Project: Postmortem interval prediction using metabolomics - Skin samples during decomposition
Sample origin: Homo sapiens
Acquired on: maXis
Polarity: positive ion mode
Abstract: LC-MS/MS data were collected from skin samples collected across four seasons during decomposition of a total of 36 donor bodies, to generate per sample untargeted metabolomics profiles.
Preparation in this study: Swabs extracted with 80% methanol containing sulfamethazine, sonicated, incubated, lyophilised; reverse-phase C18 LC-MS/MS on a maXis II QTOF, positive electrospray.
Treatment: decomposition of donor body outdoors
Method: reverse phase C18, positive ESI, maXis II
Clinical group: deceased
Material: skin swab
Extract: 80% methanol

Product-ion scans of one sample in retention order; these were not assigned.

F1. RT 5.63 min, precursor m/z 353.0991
97.106,12 109.109,50 165.086,10 177.120,30 179.052,29 183.090,41 185.019,30 207.137,26 209.135,31 233.082,100 234.086,42 238.995,27 249.026,27 254.166,40 263.112,27 265.168,36 269.157,32 270.083,49 277.229,34 293.133,19 301.264,36 311.061,30 313.187,50 317.114,29 331.195,49 331.335,28 335.264,60 351.131,7 351.223,51 351.257,34

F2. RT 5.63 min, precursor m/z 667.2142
125.103,16 149.065,12 160.995,15 163.106,14 193.131,13 211.063,14 213.151,14 233.056,20 265.115,15 289.121,13 293.135,13 309.199,14 325.197,12 335.179,18 337.104,100 338.104,26 339.097,14 345.161,12 350.147,12 351.194,21 351.224,32 353.061,28 353.101,13 355.259,17 356.208,17 356.275,12 357.148,17 369.199,16 373.198,12 455.181,15 511.177,13 664.389,15 665.108,13 665.230,22 665.311,24 665.422,25

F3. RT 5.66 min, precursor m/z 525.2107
93.048,5 96.089,4 105.032,8 107.078,4 143.103,5 155.104,4 157.075,7 191.052,4 192.075,5 199.074,4 203.176,4 205.123,4 212.178,5 214.171,4 229.095,4 253.068,5 256.133,4 261.109,9 262.129,4 263.116,4 274.107,4 282.085,5 291.144,6 293.217,4 296.205,4 305.094,9 403.165,5 409.092,5 409.137,7 461.147,4 471.309,4 483.349,5 508.317,4 522.233,4 523.270,6 525.212,100

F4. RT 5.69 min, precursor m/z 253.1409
95.083,3 97.081,1 109.066,1 109.103,4 113.036,2 119.079,2 125.095,4 131.085,2 131.857,1 135.166,1 137.127,2 139.110,2 139.167,1 147.116,3 149.135,2 151.155,1 153.117,1 171.136,1 179.139,1 181.139,1 196.162,3 199.174,2 207.054,2 235.202,11 236.213,2 237.214,1 253.139,100

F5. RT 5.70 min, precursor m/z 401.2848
100.091,2 121.106,3 149.052,5 149.067,3 163.062,4 175.068,3 179.106,3 181.105,3 197.114,2 203.133,2 211.100,2 217.032,2 234.136,2 241.069,5 241.099,3 251.151,2 253.034,2 267.046,3 295.222,2 297.130,2 321.224,2 358.123,2 358.200,2 381.216,3 381.266,2 381.320,3 385.197,1 385.239,2 386.258,4 399.053,6 399.121,3 399.254,4 399.279,3 399.314,3 399.424,2 401.281,100

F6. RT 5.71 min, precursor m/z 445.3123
91.059,4 105.077,6 119.085,3 132.101,6 149.056,6 160.996,3 168.089,3 171.088,5 175.139,3 187.118,4 207.095,3 219.003,5 231.132,3 233.059,3 233.118,4 234.087,4 242.100,4 249.183,9 251.074,2 252.116,3 266.712,4 277.132,10 294.174,3 321.106,2 329.245,4 335.190,4 343.159,2 347.093,4 355.156,3 371.063,3 387.153,3 407.243,3 429.310,3 443.268,5 443.335,5 445.314,100

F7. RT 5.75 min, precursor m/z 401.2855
105.035,5 149.138,3 163.075,9 196.972,2 202.149,4 205.088,4 215.179,3 217.038,3 219.075,3 227.128,3 239.175,3 249.128,3 264.179,2 267.173,2 267.211,2 273.074,3 285.142,4 289.088,2 301.116,3 307.247,2 308.274,3 311.228,3 323.235,2 341.216,5 345.151,5 357.233,2 382.264,3 383.212,3 384.308,2 385.301,2 399.070,4 399.169,5 399.210,4 399.270,4 399.315,5 401.284,100

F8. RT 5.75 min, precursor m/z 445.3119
105.035,3 123.006,3 149.061,5 151.071,4 161.100,5 169.102,4 170.104,3 173.127,3 185.038,3 203.173,7 211.143,5 215.025,5 233.078,7 247.146,4 249.096,6 260.202,3 261.113,5 263.130,3 273.222,5 277.140,7 339.204,4 343.080,5 371.288,3 384.167,4 389.041,3 389.224,5 390.055,5 407.267,5 407.328,3 410.358,5 411.256,7 442.142,3 442.202,3 443.149,3 443.282,4 445.314,100

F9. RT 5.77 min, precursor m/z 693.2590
115.073,5 117.087,6 133.074,5 159.107,8 166.092,7 177.111,10 201.050,5 222.145,8 239.149,7 241.130,6 281.192,7 321.134,6 337.109,7 337.118,8 338.107,9 351.114,68 352.124,18 364.188,8 365.036,5 365.126,100 366.130,37 376.173,5 377.233,7 379.138,6 379.229,7 380.243,5 381.064,8 381.125,9 385.227,7 413.357,7 419.024,6 419.186,7 459.179,8 463.057,6 689.413,6 691.385,6

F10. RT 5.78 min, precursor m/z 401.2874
90.021,23 149.048,25 149.063,28 162.981,19 163.076,100 173.097,10 215.125,35 221.122,22 227.126,44 239.129,22 241.153,24 281.250,18 283.008,25 286.052,24 291.278,19 293.818,12 295.231,31 299.157,11 323.123,25 325.261,32 339.142,26 345.141,27 347.125,27 347.827,21 358.238,18 363.244,23 375.326,31 381.231,20 383.257,18 384.310,24 385.311,17 387.131,28 399.091,24 399.227,15 399.280,14 399.304,20

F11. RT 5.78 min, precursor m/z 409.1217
96.925,4 99.041,9 109.096,18 110.062,10 121.089,9 163.137,11 175.137,9 177.090,5 177.122,7 189.151,11 201.168,6 223.129,10 229.154,8 243.185,10 249.172,11 251.157,6 255.141,4 257.029,4 273.068,6 273.140,8 277.149,8 277.220,10 282.135,8 354.098,10 372.261,10 375.261,11 392.329,11 393.278,6 407.048,6 407.125,10 407.148,8 409.124,100

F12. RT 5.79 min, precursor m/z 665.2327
81.025,7 95.048,7 101.061,7 105.033,6 193.127,7 209.114,6 259.160,7 277.217,7 288.103,7 292.165,7 304.188,8 321.190,6 337.067,7 337.105,76 337.214,8 338.005,8 338.105,29 339.094,6 349.139,6 349.186,18 350.200,8 351.042,9 351.119,100 351.217,8 351.243,6 352.128,25 353.096,7 353.225,6 354.028,7 355.289,10 411.228,7 452.166,6 466.186,7 663.279,11 663.409,31 663.430,36

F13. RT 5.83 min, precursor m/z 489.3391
81.072,9 85.098,7 95.078,11 133.097,7 160.118,9 164.112,12 177.176,11 197.131,9 199.126,8 202.045,8 206.042,7 215.004,8 227.043,8 250.752,7 259.185,10 262.126,7 271.203,7 277.218,8 283.221,8 284.233,9 293.113,8 307.083,7 315.227,11 330.030,8 331.175,9 365.126,12 383.150,8 419.148,8 419.180,15 422.166,10 442.176,11 455.305,10 473.310,9 487.220,7 487.274,11 489.344,100

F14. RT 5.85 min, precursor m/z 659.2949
117.088,9 125.097,5 138.094,7 166.133,5 178.118,6 189.060,5 235.121,6 237.094,6 241.154,5 243.143,4 277.077,5 290.121,9 294.167,5 320.936,7 322.062,6 323.161,5 329.269,5 333.202,10 337.105,22 338.104,7 343.207,4 345.099,5 345.178,100 346.180,24 347.141,6 365.121,13 371.142,6 385.181,6 391.067,6 391.169,10 397.216,5 439.243,6 453.257,5 493.324,6 599.204,5 610.240,6

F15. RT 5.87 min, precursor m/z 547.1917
95.012,4 101.056,3 107.064,6 123.087,4 143.094,4 175.122,4 176.095,3 184.074,4 204.076,5 215.078,4 229.154,4 233.077,20 234.089,4 245.195,4 255.230,4 261.108,12 262.110,4 277.034,5 277.103,4 290.060,3 292.221,3 299.247,3 311.132,4 329.168,4 337.045,6 337.102,100 338.041,4 338.107,14 339.105,3 357.208,3 361.125,3 431.268,3 507.186,4 529.406,4 545.331,7 545.369,4

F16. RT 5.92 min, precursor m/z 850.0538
98.974,22 133.082,19 154.070,19 174.085,22 188.143,19 190.121,17 194.120,17 228.903,19 233.987,16 254.970,18 272.167,17 276.115,19 278.159,25 319.932,18 337.101,28 347.180,22 360.207,27 361.200,18 368.989,18 408.934,24 437.256,19 461.218,17 471.731,22 509.243,19 523.249,19 523.286,17 533.224,20 535.280,17 563.981,20 610.307,19 808.000,100 808.949,32 809.001,23 809.993,18 847.443,20 848.208,18

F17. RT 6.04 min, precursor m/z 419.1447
99.037,11 105.034,7 139.107,5 149.022,10 149.061,70 150.047,12 151.064,10 152.062,7 199.147,5 209.059,7 209.096,9 213.246,5 227.112,6 239.160,11 247.190,9 253.084,100 254.093,23 254.205,7 260.114,5 261.106,5 265.205,6 272.217,6 307.150,5 311.117,5 312.127,8 323.178,6 343.226,6 344.192,6 366.327,10 384.149,5 403.267,5 404.324,9 416.277,6 417.219,39 417.297,10 417.327,5

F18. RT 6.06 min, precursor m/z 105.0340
105.033,100 105.074,14 105.135,4

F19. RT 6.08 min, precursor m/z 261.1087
92.063,100 123.074,64 231.102,63 245.228,87

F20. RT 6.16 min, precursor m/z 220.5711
81.069,12 91.043,10 105.036,53 106.037,10 135.098,13 160.987,12 161.996,7 162.982,10 163.074,100 164.079,22 185.088,13 197.002,4 215.012,6

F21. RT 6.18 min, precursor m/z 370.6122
105.012,10 105.033,100 106.033,9 111.121,6 121.109,14 129.071,6 151.152,9 163.010,5 163.075,99 163.111,10 164.038,5 164.080,26 165.073,8 207.039,5 219.145,5 224.019,6 235.003,5 242.137,7 253.006,13 277.049,5 281.174,6 293.040,6 295.052,7 297.964,7 311.070,11 335.300,6 337.302,18 341.025,6 351.288,7 354.320,18 355.074,8 355.271,10 355.331,18 368.081,4 368.139,5

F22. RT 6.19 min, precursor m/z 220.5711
105.014,15 105.035,38 162.991,14 163.050,22 163.074,100 164.085,19 164.849,4 178.992,16 196.996,11 203.110,20

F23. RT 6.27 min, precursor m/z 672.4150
89.059,44 117.098,13 131.069,31 133.085,100 134.087,22 165.093,13 175.089,26 177.108,74 178.109,14 191.108,15 209.121,15 210.114,19 219.081,13 219.125,17 221.136,38 235.129,17 241.212,15 245.164,16 247.169,21 247.204,50 254.136,19 261.126,13 265.173,20 276.157,23 283.178,22 291.234,95 292.244,19 331.221,22 335.234,13 335.261,25 407.204,27 451.226,29 495.236,20 507.269,17 577.372,16 669.947,15

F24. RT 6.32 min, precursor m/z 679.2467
89.060,2 103.039,2 133.085,4 177.110,6 178.116,3 247.207,3 337.103,46 338.051,3 338.102,6 341.198,2 365.075,12 365.135,100 366.137,31 367.139,7 500.381,3 500.410,3 518.353,2 518.412,5 677.249,2 677.426,4

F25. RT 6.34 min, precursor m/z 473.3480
85.098,7 85.108,7 89.061,13 105.032,7 121.064,17 127.154,16 131.072,8 133.088,28 149.111,11 163.072,19 165.084,7 168.071,8 177.116,12 178.123,8 209.116,7 219.101,8 233.068,18 247.210,9 248.206,7 251.208,9 254.124,7 261.099,13 276.119,8 283.121,7 291.221,12 295.083,8 325.090,8 385.227,8 393.203,9 407.212,7 411.728,7 439.335,7 460.223,7 471.086,16 471.141,100 471.205,9

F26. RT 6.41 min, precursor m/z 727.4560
89.058,2 131.069,2 133.086,2 171.062,2 175.091,2 177.109,4 184.068,2 188.098,2 215.123,2 221.149,2 245.889,2 269.160,2 271.157,2 272.147,2 273.230,2 291.200,3 301.098,2 323.110,2 327.189,2 334.226,2 337.091,3 338.106,2 365.161,2 367.143,2 371.292,2 385.190,3 415.324,2 485.262,2 523.233,2 537.266,2 546.858,2 558.092,2 641.337,2 724.455,2 724.511,3 727.457,100

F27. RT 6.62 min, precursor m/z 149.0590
105.024,11 149.061,100

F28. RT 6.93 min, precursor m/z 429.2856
82.067,6 95.088,7 105.067,6 107.090,5 109.111,5 125.064,7 157.093,5 179.070,86 180.059,9 180.077,10 184.074,6 197.077,7 198.086,6 207.068,100 207.171,6 208.065,12 211.068,6 225.076,59 229.162,6 251.127,7 265.234,6 265.253,5 281.134,59 282.135,8 297.133,7 311.289,8 313.288,6 337.186,6 355.171,15 355.205,46 356.191,5 356.225,5 371.232,5 409.321,6 411.205,5 413.372,9

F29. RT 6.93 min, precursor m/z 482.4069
99.087,25 120.079,18 133.090,52 137.130,23 171.111,19 177.073,18 183.214,29 199.004,18 221.156,20 229.192,22 253.238,22 263.209,17 267.201,18 271.249,26 283.167,79 284.187,19 297.164,20 308.029,20 313.058,18 324.174,23 330.312,19 359.302,19 377.316,21 384.297,19 421.316,20 433.238,19 444.352,29 444.397,33 460.037,21 463.296,19 465.376,100 466.377,48 467.386,17 471.303,22 479.341,21 480.198,18

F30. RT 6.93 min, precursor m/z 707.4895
139.112,3 143.029,4 171.094,3 209.156,3 211.128,3 219.127,3 245.014,3 246.158,3 267.141,3 280.199,4 283.163,4 331.135,4 337.211,3 346.277,4 349.201,3 355.266,6 364.271,3 365.137,52 366.137,15 366.232,3 367.152,3 369.275,4 381.225,4 416.244,3 417.238,3 427.939,3 433.245,5 481.368,3 499.226,3 545.371,3 558.266,4 703.543,5 705.299,4 705.422,6 705.497,3 707.484,100

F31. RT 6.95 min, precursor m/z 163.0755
105.014,14 105.032,94 106.036,17 163.078,100

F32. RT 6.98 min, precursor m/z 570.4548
89.059,24 105.032,18 133.084,10 177.056,12 177.116,20 195.113,8 197.218,8 221.141,13 239.128,10 239.151,11 255.020,8 255.233,8 267.169,10 276.254,11 287.162,9 297.782,11 325.196,11 327.223,8 329.295,11 353.149,9 361.218,12 371.236,21 411.358,16 415.219,11 429.228,9 509.400,12 511.423,8 517.381,10 553.410,23 554.398,18 555.311,8 567.343,12 567.421,24 568.225,9 568.435,18 570.449,100

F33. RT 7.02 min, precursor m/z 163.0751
105.033,50 163.074,100

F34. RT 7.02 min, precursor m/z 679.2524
243.096,2 337.103,34 338.106,7 365.135,65 366.141,14 677.320,3 677.479,100

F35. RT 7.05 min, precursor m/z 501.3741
117.091,2 146.133,2 156.115,2 159.129,2 167.079,2 173.114,2 199.011,2 199.149,2 213.057,1 223.088,2 231.155,2 241.066,1 261.068,2 261.114,3 291.226,2 293.709,1 294.211,2 295.205,2 307.193,2 307.281,1 313.103,2 338.262,2 343.130,1 371.220,2 405.682,1 408.229,1 415.310,2 415.368,2 421.007,1 441.312,2 459.195,2 484.376,2 499.283,2 499.374,14 499.420,2 501.377,100

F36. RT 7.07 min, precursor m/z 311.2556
111.125,6 123.121,5 125.100,6 139.114,4 149.062,3 153.132,3 177.144,5 181.146,4 185.154,3 189.090,5 209.125,5 213.189,2 219.147,5 227.169,3 237.135,6 237.160,4 238.173,2 251.079,5 251.252,4 256.235,3 259.172,2 276.284,4 283.025,5 293.156,3 293.233,5 293.279,2 309.269,3 311.254,100

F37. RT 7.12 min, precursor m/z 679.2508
207.066,2 325.826,3 337.103,46 338.111,12 339.112,3 365.134,100 366.141,19 677.241,4 677.356,3 677.477,44

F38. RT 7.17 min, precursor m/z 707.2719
109.099,2 135.123,3 180.107,2 191.076,2 207.103,2 230.118,2 245.127,2 267.149,2 273.137,3 277.049,2 282.115,2 291.202,2 305.130,2 317.219,3 337.104,3 341.246,2 347.283,2 365.136,100 366.139,16 369.294,5 375.196,2 384.309,2 394.232,2 412.150,2 427.302,3 488.352,2 528.418,3 703.399,2 703.498,4 704.429,4 705.417,4 705.460,6

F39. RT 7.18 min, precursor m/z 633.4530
107.084,4 121.091,7 155.107,5 193.104,5 199.140,7 209.117,6 214.069,7 233.073,4 241.198,10 267.114,7 277.153,5 277.182,5 286.128,5 300.283,9 312.181,5 318.221,6 321.197,5 335.212,6 337.115,5 345.172,4 353.057,6 353.212,5 365.143,10 366.139,4 381.216,7 433.187,7 461.299,5 484.312,5 547.399,5 571.432,7 589.415,6 613.422,5 616.446,6 630.390,5 631.393,4 633.450,100

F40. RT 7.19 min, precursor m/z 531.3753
98.071,36 115.079,28 117.080,31 149.137,30 169.094,18 171.111,28 173.106,22 175.131,19 183.100,49 191.088,19 231.136,20 233.135,24 235.137,24 241.136,25 261.162,19 284.183,24 287.148,27 295.225,30 302.210,30 303.166,18 319.189,33 325.195,37 329.242,21 330.278,28 339.200,23 351.163,21 360.213,19 363.218,40 415.259,20 455.244,27 483.339,18 483.370,21 491.288,46 513.339,27 528.308,30 529.366,100
